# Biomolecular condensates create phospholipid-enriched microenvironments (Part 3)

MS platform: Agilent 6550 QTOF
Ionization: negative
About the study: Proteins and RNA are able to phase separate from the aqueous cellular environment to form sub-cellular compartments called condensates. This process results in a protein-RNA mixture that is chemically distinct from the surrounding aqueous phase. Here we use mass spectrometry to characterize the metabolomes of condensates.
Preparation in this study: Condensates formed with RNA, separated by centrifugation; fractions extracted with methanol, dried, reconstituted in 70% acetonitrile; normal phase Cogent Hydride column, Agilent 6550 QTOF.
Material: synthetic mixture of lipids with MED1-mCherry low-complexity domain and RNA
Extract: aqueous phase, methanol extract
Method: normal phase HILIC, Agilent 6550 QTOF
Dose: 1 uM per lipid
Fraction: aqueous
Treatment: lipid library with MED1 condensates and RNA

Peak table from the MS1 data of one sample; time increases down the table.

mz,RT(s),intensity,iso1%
263.164,1550,1.1e4,-
235.096,1550,1.1e4,-
270.142,1550,1.0e4,-
198.040,1550,9.9e3,-
295.180,1550,9.6e3,-
266.149,1550,9.0e3,-
341.196,1550,8.2e3,-
327.180,1550,7.9e3,-
225.078,1550,7.5e3,-
196.026,1550,7.3e3,-
253.107,1550,7.2e3,-
166.062,1550,6.8e3,-
183.066,1550,6.5e3,-
353.195,1550,6.4e3,-
169.050,1550,5.7e3,-
266.111,1550,5.7e3,-
341.161,1550,5.3e3,-
169.087,1550,4.9e3,-
211.059,1550,4.7e3,-
401.214,1550,4.6e3,-
221.081,1550,4.5e3,-
183.102,1550,4.3e3,-
256.164,1550,3.9e3,-
756.976,1550,3.8e3,-
381.011,1551,3.1e4,-
418.031,1551,2.3e4,-
181.087,1551,2.1e4,-
369.192,1551,2.1e4,24
237.147,1551,2.0e4,-
208.142,1551,1.9e4,-
404.951,1551,1.8e4,-
325.165,1551,1.8e4,-
252.133,1551,1.7e4,-
194.090,1551,1.7e4,-
229.012,1551,1.7e4,-
167.071,1551,1.5e4,-
339.181,1551,1.5e4,-
179.071,1551,1.5e4,-
277.144,1551,1.4e4,-
395.243,1551,1.3e4,-
